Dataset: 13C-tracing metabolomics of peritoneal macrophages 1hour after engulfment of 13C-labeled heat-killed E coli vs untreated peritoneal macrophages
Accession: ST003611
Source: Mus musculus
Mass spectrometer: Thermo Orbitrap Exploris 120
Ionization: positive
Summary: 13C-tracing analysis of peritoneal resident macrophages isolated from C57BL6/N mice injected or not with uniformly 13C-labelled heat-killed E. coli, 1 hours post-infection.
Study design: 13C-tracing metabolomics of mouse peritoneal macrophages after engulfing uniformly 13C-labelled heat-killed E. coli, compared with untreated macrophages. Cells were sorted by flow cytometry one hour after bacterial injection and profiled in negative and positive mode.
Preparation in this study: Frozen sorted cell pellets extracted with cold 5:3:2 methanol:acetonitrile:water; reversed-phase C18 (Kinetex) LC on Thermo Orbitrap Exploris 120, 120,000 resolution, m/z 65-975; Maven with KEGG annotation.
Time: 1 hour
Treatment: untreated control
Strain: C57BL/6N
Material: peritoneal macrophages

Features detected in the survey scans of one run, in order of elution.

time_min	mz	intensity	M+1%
0.61	112.896	2.0e5	-
0.61	214.969	1.8e5	-
0.61	305.001	1.7e5	-
0.61	155.043	1.3e5	-
0.61	182.902	9.1e4	-
0.61	147.076	1.2e6	-
0.61	280.847	9.9e5	-
0.61	134.045	8.8e5	-
0.61	282.844	7.0e5	-
0.61	258.110	6.4e5	-
0.61	316.982	6.2e5	-
0.61	178.009	6.0e5	-
0.61	224.886	5.1e5	-
0.61	238.863	4.7e5	-
0.61	163.978	3.0e5	-
0.61	142.026	2.6e5	-
0.61	271.965	2.2e5	-
0.61	297.968	1.4e5	-
0.61	164.128	1.4e5	-
0.61	90.091	1.3e5	-
0.61	192.987	1.0e5	-
0.61	110.027	9.9e4	-
0.61	164.029	9.4e4	-
0.61	108.084	9.1e4	-
0.61	344.845	8.3e4	-
0.61	402.803	7.1e4	-
0.62	192.024	7.9e5	-
0.62	114.066	6.0e5	-
0.62	203.150	4.2e5	-
0.62	305.919	3.2e5	-
0.62	214.006	3.2e5	-
0.62	436.941	2.6e5	-
0.62	120.066	2.2e5	-
0.62	248.197	2.2e5	-
0.62	363.877	1.5e5	-
0.62	333.965	1.3e5	-
0.62	332.956	1.3e5	-
0.62	114.074	8.3e4	-
0.62	467.862	8.1e4	-
0.62	494.900	8.1e4	-
0.62	300.863	8.0e4	-
0.62	152.032	6.7e4	-
0.62	291.941	6.5e4	-
0.62	124.938	6.4e4	-
0.62	409.903	5.3e5	-
0.62	205.068	3.8e5	-
0.62	284.889	3.5e5	-
0.62	158.922	3.5e5	-
0.62	320.866	2.9e5	-
0.62	387.922	2.5e5	-
0.62	311.983	2.4e5	-
0.62	392.978	2.1e5	-
0.62	251.037	1.9e5	-
0.62	414.960	1.6e5	-
0.62	76.076	1.5e5	-
0.62	267.963	1.5e5	-
0.62	322.863	1.1e5	-
0.62	425.877	1.0e5	-
0.62	431.885	1.0e5	-
0.62	358.821	9.6e4	-
0.62	556.900	9.5e4	-
0.62	273.019	8.4e4	-
0.62	336.839	7.8e4	-
0.62	318.970	6.3e4	-
0.62	277.176	9.4e5	-
0.62	235.165	6.7e5	-
0.62	323.011	4.5e5	-
0.62	382.866	4.4e5	-
0.62	278.881	2.8e5	-
0.62	240.925	2.4e5	-
0.62	404.848	1.6e5	-
0.62	143.988	1.4e5	-
0.62	365.940	1.4e5	-
0.62	529.863	1.3e5	-
0.62	380.970	1.0e5	-
0.62	350.049	9.8e4	-
0.62	507.881	6.4e4	-
0.63	146.118	1.1e6	-
0.63	84.081	9.8e5	5
0.63	122.027	5.7e5	-
0.63	87.081	3.1e5	-
0.63	365.105	2.9e5	-
0.63	212.043	1.5e5	-
0.63	244.896	6.6e4	-
0.63	332.562	7.9e5	23
0.63	347.025	4.7e5	-
0.63	392.034	4.2e5	-
0.63	217.082	3.7e5	-
0.63	664.117	2.6e5	-
0.63	346.041	1.9e5	-
0.64	364.065	1.1e6	-
0.64	349.054	9.9e5	11
0.64	828.424	9.1e5	-
0.64	325.043	7.2e5	-
0.64	681.212	6.5e5	-
0.64	681.069	6.5e5	-
0.64	324.059	6.1e5	-
0.64	709.791	6.0e5	-
0.64	247.042	5.9e5	-
0.64	144.102	4.9e5	-
0.64	134.118	4.0e5	-
0.64	681.499	2.8e5	-
0.64	371.036	2.5e5	-
0.64	175.108	2.4e5	-
0.64	307.083	2.3e5	-
0.64	596.061	2.0e5	-
0.64	179.048	2.0e5	-
0.64	112.051	1.9e5	-
0.64	621.319	1.9e5	-
0.64	386.047	1.8e5	-
0.64	205.118	1.6e5	-
0.64	163.123	1.6e5	-
0.64	338.075	1.5e5	-
0.64	327.059	1.4e5	-
0.64	139.574	1.2e5	-
0.64	334.067	9.3e4	-
0.64	307.033	8.9e4	-
0.64	157.097	5.7e4	-
0.64	166.086	1.2e6	10
0.64	86.097	1.1e6	-
0.64	130.050	8.2e5	-
0.64	241.155	7.5e5	-
0.64	169.036	7.5e5	-
0.64	261.058	7.5e5	-
0.64	194.117	7.4e5	-
0.64	302.196	7.0e5	-
0.64	139.050	6.7e5	-
0.64	352.055	6.3e5	-
0.64	710.221	6.0e5	-
0.64	827.922	5.8e5	167
0.64	219.134	5.5e5	-
0.64	150.058	5.5e5	-
0.64	268.104	5.1e5	-
0.64	203.139	4.6e5	-
0.64	263.160	4.6e5	-
0.64	137.046	4.5e5	-
0.64	74.096	4.4e5	-
0.64	189.123	4.1e5	-
0.64	138.122	3.8e5	-
0.64	288.203	3.7e5	-
0.64	198.087	3.3e5	-
0.64	171.149	3.2e5	-
0.64	210.112	2.9e5	-
0.64	108.081	2.7e5	-
0.64	123.103	2.7e5	-
0.64	175.119	2.7e5	-
0.64	346.047	2.6e5	-
0.64	215.016	2.5e5	-
0.64	232.154	2.5e5	-
0.64	158.118	2.4e5	-
0.64	953.094	2.3e5	-
0.64	450.032	2.3e5	-
0.64	231.084	2.2e5	-
0.64	170.081	1.8e5	-
0.64	198.160	1.8e5	-
0.64	72.081	1.8e5	-
0.64	309.089	1.5e5	-
0.64	159.028	1.5e5	-
0.64	374.037	1.4e5	-
0.64	151.096	1.4e5	-
0.64	130.086	1.3e5	-
0.64	198.124	1.1e5	-
0.64	472.014	1.1e5	-
0.64	231.170	9.7e4	-
0.64	100.112	7.7e4	-
0.64	237.123	7.0e4	-
0.64	157.026	6.6e4	-
0.64	293.087	6.6e4	-
0.65	261.131	7.4e5	-
0.65	343.212	3.7e5	-
0.65	172.977	3.0e5	-
0.65	195.123	2.9e5	-
0.65	275.110	2.3e5	-
0.65	148.043	2.0e5	-
0.65	239.149	1.5e5	-
0.65	158.096	1.3e5	-
0.65	797.078	1.1e5	-
0.65	116.995	1.1e5	-
0.65	100.989	1.1e5	-
0.65	830.589	8.4e4	149
0.65	224.948	7.9e4	-
0.65	243.026	6.3e4	-
0.65	114.092	5.9e4	-
0.65	140.011	2.2e5	-
0.65	830.756	1.3e5	127
0.65	83.060	1.3e5	-
0.65	712.076	1.1e5	-
0.65	796.912	7.9e4	96
0.65	114.055	7.4e4	-
0.65	712.220	7.3e4	-
0.65	385.346	6.2e4	-
0.66	317.056	1.6e5	-
0.66	389.973	9.6e4	-
0.66	390.988	6.3e4	-
0.67	367.991	3.7e5	-
0.67	381.986	1.3e5	-
0.67	435.039	1.2e5	-
0.67	305.157	7.5e4	-
0.67	360.884	5.9e4	-
0.67	480.843	5.8e4	-
0.68	443.986	2.3e5	14
0.68	350.015	1.8e5	-
0.68	465.968	1.6e5	-
0.68	130.159	1.1e5	-
0.68	344.014	9.7e4	-
0.68	487.950	6.8e4	-
0.68	355.011	1.5e5	-
0.68	457.021	1.1e5	-
0.68	275.935	9.4e4	-
0.69	202.078	1.1e6	-
0.69	560.079	1.5e5	16
0.69	208.982	1.2e5	-
0.69	174.957	1.0e5	-
0.69	554.998	7.2e4	-
0.69	302.019	6.2e4	-
0.69	351.013	6.1e4	-
0.69	359.007	5.7e4	-
0.69	175.511	5.7e4	-
0.69	337.062	3.6e5	-
0.69	100.076	2.6e5	-
0.69	331.054	2.5e5	11
0.69	187.000	2.2e5	-
0.69	349.018	1.7e5	-
0.69	74.060	1.5e5	-
0.70	84.045	2.0e5	-
0.70	189.087	1.4e5	-
0.70	357.008	8.9e4	-
0.70	448.291	6.9e4	-
0.70	85.076	5.9e4	-
0.70	218.984	2.2e5	-
0.71	195.968	2.3e5	-
0.71	177.958	1.1e5	-
0.71	359.044	6.0e4	-
0.71	203.007	9.1e4	-
0.71	172.956	2.4e5	-
0.71	294.096	1.0e5	-
0.72	236.957	1.3e5	-
0.72	160.060	9.8e4	-
0.73	123.055	9.8e5	-
0.73	150.058	1.2e5	-
0.73	99.014	9.9e4	-
0.74	94.045	4.0e5	-
0.74	110.020	5.8e5	-
0.74	125.986	3.0e5	-
0.74	234.957	1.0e5	-
0.74	97.534	9.4e4	-
0.74	119.001	8.5e4	-
0.74	331.045	8.4e4	-
0.74	168.983	6.4e4	-
0.75	81.521	1.0e6	-
0.75	111.020	9.2e5	-
0.75	102.034	8.6e5	-
0.75	99.531	6.5e5	-
0.75	175.031	2.2e5	-
0.75	166.026	1.5e5	13
0.75	193.930	1.2e5	-
0.75	143.040	9.6e4	-
0.75	347.017	8.9e4	-
0.75	127.979	8.9e4	-
0.75	224.948	7.7e4	-
0.75	211.941	6.8e4	-
0.75	134.039	1.0e5	-
0.75	174.012	8.4e4	-
0.75	105.520	6.2e4	-
0.76	83.038	1.1e5	-
0.76	428.037	8.2e4	-
0.76	371.020	8.5e4	-
0.76	293.089	8.2e4	-
0.77	140.996	6.0e4	-
0.79	204.123	3.9e5	-
0.79	337.015	6.1e4	-
0.79	169.036	5.6e4	-
0.80	124.059	6.8e4	-
0.80	150.058	8.1e4	-
0.80	137.046	6.8e4	-
0.80	307.083	6.4e4	-
0.81	215.016	9.9e4	-
0.82	268.104	8.1e4	-
0.82	182.081	2.2e5	9
0.82	170.982	9.8e4	-
0.83	81.521	1.1e6	-
0.84	142.966	7.6e4	-
0.85	173.980	7.6e4	-
0.85	190.988	2.2e5	-
0.86	81.521	1.1e6	-
0.86	108.518	8.5e4	-
0.87	126.972	1.1e5	-
0.88	214.004	9.1e4	-
0.88	89.507	1.1e6	-
0.88	86.097	1.6e5	-
0.89	112.018	3.6e5	-
0.89	138.122	8.7e4	-
0.91	81.521	1.1e6	-
0.93	89.507	1.2e6	-
0.93	81.521	1.2e6	-
0.93	202.078	9.7e5	-
0.93	83.038	1.1e5	-
0.93	128.951	9.9e4	-
0.94	89.507	1.1e6	-
0.96	82.537	1.2e6	-
0.96	169.977	6.1e4	-
0.97	100.014	1.0e5	-
0.97	81.521	1.1e6	-
0.97	110.522	5.7e4	-
0.98	89.507	1.2e6	-
0.99	83.038	1.3e5	-
1.00	102.034	8.2e5	-
1.01	94.045	4.0e5	-
1.01	218.139	5.8e4	-
1.01	82.537	1.2e6	-
1.01	83.038	1.3e5	-
1.02	81.521	1.2e6	-
1.02	173.078	2.5e5	-
1.02	110.542	1.4e5	-
1.02	100.510	6.2e5	-
1.02	232.980	6.1e4	-
1.02	102.034	7.7e5	-
1.03	111.020	9.8e5	-
1.03	92.522	7.2e4	-
1.04	110.522	7.1e4	-
1.04	203.139	6.1e4	-
1.06	130.008	8.6e4	-
1.07	91.028	2.4e5	-
1.07	102.034	8.1e5	-
1.07	82.022	6.3e4	-
1.08	176.013	1.4e5	-
1.08	90.009	6.3e4	-
1.10	82.537	1.2e6	-
1.11	110.020	7.2e5	-
1.11	145.035	8.8e4	-
1.11	81.521	1.2e6	-
1.12	90.009	6.7e4	-
1.13	94.045	4.1e5	-
1.13	83.038	1.3e5	-
1.14	83.536	1.6e5	-
1.15	202.078	9.7e5	-
1.15	98.014	3.6e5	-
1.15	110.522	6.7e4	-
1.17	90.009	7.6e4	-
1.18	202.078	1.0e6	-
1.18	120.024	6.2e4	-
1.19	83.038	1.2e5	-
1.21	148.019	7.2e4	-
1.22	81.521	1.2e6	-
1.22	110.522	5.9e4	-
1.23	151.035	1.4e5	-
1.24	171.993	3.1e5	-
1.25	90.009	6.2e4	-
1.26	82.537	1.2e6	-
1.26	90.008	6.7e4	-
1.29	90.009	6.0e4	-
1.30	166.086	4.1e5	-
1.30	79.018	9.8e5	-
1.30	70.013	5.6e5	-
1.30	182.985	4.7e5	-
1.30	202.078	9.9e5	-
1.30	101.096	1.5e5	-
1.30	83.038	1.2e5	-
1.30	101.509	8.7e4	-
1.30	71.029	8.0e4	-
1.31	158.003	4.9e5	-
1.31	166.086	4.3e5	-
1.31	130.967	2.1e5	-
1.32	110.522	6.1e4	-
1.33	186.956	7.1e5	-
1.33	87.081	2.5e5	-
1.34	254.949	7.0e4	-
1.34	166.086	4.7e5	-
1.35	100.510	6.2e5	-
1.35	202.078	9.8e5	-
1.35	114.972	1.2e5	-
1.35	128.019	5.9e4	-
1.36	84.081	7.9e5	-
1.36	88.023	1.7e5	-
1.37	73.532	1.8e5	-
1.37	143.997	1.7e5	-
1.37	90.009	7.7e4	-
1.38	150.014	8.6e4	-
1.38	83.086	5.7e4	-
1.38	83.038	1.2e5	-
1.39	79.018	1.0e6	-
1.39	161.970	6.0e4	-
1.39	90.009	5.9e4	-
1.39	148.977	2.5e5	-
1.40	81.521	1.2e6	-
1.40	236.939	1.3e5	-
1.41	159.969	2.5e5	-
1.41	83.038	1.1e5	-
1.42	99.531	5.3e5	-
1.42	223.064	1.1e5	-
1.46	90.009	7.4e4	-
1.47	202.078	9.8e5	-
1.47	82.537	1.1e6	-
1.47	186.956	7.3e5	-
1.48	82.537	1.2e6	-
1.48	131.974	1.5e5	-
1.50	83.038	1.1e5	-
1.52	83.038	1.2e5	-
1.52	82.537	1.2e6	-
1.52	156.966	1.3e5	-
